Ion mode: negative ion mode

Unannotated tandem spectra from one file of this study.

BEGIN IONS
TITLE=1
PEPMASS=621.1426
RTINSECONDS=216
621.1434 100
END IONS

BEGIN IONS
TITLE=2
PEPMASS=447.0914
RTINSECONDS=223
347.1691 3
348.1710 1
447.0919 100
END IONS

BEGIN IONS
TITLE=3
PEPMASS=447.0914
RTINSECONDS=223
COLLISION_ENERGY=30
285.0385 100
447.0920 31
END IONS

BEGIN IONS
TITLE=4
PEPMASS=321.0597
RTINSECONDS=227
321.0595 100
END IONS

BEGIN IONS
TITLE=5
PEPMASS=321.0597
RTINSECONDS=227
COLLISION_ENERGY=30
111.0057 100
154.9959 18
173.0063 29
END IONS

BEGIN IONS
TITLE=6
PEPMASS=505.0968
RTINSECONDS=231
503.0810 13
505.0975 100
END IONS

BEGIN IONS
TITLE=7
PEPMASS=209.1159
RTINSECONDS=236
209.1159 100
END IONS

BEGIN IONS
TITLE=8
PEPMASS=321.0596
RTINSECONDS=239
321.0600 100
END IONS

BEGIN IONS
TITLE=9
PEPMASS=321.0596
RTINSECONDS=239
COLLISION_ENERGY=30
111.0059 100
173.0057 44
END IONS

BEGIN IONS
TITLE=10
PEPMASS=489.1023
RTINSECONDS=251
489.1026 100
END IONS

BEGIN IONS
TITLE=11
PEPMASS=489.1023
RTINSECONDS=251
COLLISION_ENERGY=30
285.0390 100
END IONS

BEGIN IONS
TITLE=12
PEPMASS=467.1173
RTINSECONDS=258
293.0232 3
295.0196 4
297.0157 5
299.0138 7
301.0104 11
303.0063 8
307.0006 14
308.9967 36
309.9992 3
310.9948 4
312.9911 3
467.1175 100
END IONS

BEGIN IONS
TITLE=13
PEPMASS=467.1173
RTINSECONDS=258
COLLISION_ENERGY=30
96.8623 72
111.0059 100
END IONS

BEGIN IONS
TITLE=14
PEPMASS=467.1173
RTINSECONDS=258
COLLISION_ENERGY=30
96.8586 100
111.0058 90
END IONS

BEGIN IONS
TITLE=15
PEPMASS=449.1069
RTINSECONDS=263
449.1076 100
END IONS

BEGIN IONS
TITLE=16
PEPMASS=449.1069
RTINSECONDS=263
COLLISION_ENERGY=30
111.0056 100
173.0060 48
END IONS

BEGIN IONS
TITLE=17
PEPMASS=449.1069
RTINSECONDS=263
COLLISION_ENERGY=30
96.8611 34
111.0059 100
173.0059 50
END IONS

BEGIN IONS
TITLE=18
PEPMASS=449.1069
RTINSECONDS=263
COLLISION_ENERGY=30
96.8595 37
111.0057 100
173.0058 48
END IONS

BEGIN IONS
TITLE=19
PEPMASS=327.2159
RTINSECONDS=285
327.2160 100
END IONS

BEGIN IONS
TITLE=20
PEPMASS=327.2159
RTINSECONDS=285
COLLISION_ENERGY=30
171.0996 23
211.1295 20
242.9845 22
327.2150 100
END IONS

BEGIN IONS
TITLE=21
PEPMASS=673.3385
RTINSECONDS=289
673.3385 100
END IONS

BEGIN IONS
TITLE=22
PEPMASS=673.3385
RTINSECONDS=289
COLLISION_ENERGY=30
96.8572 100
96.8643 50
END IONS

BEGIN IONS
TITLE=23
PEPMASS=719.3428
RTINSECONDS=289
673.3385 100
674.3405 33
719.3428 100
END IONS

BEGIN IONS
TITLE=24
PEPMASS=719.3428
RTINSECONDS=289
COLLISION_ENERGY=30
72.3951 57
96.8600 96
209.1150 100
END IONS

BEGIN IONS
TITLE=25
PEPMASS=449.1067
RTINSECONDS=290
449.1065 100
END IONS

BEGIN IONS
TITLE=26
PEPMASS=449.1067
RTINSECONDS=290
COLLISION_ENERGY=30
111.0058 100
154.9958 20
173.0056 56
END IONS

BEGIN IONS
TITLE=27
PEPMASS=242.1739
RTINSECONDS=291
242.1741 100
END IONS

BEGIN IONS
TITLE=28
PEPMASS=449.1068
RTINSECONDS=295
449.1066 100
END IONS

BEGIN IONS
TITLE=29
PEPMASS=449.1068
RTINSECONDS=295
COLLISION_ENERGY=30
96.8579 28
111.0057 100
173.0059 43
END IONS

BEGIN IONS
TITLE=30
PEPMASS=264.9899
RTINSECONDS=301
205.0070 8
207.0045 3
209.0018 7
210.9987 4
212.9949 4
214.9920 3
216.9906 4
218.9866 28
220.9820 5
223.0170 3
227.0108 3
229.0064 5
231.0051 3
233.0023 3
234.9984 4
236.9954 3
238.9926 31
240.9883 15
244.9857 3
246.9801 3
247.0163 3
249.0132 4
253.0091 4
255.0043 10
257.0022 3
258.9997 8
260.9953 13
264.9902 100
END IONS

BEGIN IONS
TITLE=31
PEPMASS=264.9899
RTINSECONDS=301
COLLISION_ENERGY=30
68.9935 44
112.9830 100
END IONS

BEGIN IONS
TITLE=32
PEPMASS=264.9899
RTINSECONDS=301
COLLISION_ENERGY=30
68.9935 56
96.8589 52
112.9825 100
END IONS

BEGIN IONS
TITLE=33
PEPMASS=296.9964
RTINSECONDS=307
296.9965 100
END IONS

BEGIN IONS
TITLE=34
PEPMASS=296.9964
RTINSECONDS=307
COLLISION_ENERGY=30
68.9934 42
112.9829 100
END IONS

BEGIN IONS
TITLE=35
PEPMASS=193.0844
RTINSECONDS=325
193.0847 100
END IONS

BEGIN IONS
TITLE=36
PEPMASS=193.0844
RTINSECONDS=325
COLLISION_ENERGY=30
90.9309 5
193.0845 100
END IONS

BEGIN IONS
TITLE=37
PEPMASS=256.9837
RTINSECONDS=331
237.0124 3
239.0111 4
241.0076 6
243.0050 4
245.0018 6
246.9983 10
248.9960 5
250.9926 6
252.9885 3
254.9874 2
256.9836 100
END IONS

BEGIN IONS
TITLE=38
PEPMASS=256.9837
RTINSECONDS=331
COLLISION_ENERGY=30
92.9929 100
140.9942 39
170.9846 16
208.9812 68
236.9765 76
256.9848 19
END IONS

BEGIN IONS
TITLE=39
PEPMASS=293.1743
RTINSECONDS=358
293.1745 100
END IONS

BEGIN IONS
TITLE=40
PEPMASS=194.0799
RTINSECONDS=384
194.0801 100
END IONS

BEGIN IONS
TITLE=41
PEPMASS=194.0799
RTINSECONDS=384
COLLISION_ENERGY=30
179.0558 1
194.0797 100
END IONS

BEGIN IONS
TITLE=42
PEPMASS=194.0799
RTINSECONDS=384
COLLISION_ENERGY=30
179.0560 2
194.0796 100
END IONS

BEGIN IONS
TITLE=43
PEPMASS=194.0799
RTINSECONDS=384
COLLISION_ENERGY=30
194.0795 100
END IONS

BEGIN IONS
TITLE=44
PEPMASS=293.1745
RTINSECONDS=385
293.1748 100
END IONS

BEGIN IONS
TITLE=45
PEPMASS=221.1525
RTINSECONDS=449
221.1526 100
END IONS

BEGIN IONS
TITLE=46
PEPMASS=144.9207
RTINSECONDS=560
142.9263 3
144.9207 100
END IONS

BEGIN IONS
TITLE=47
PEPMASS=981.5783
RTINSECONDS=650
981.5803 100
END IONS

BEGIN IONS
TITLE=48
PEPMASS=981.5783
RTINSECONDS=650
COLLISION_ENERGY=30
277.2144 100
END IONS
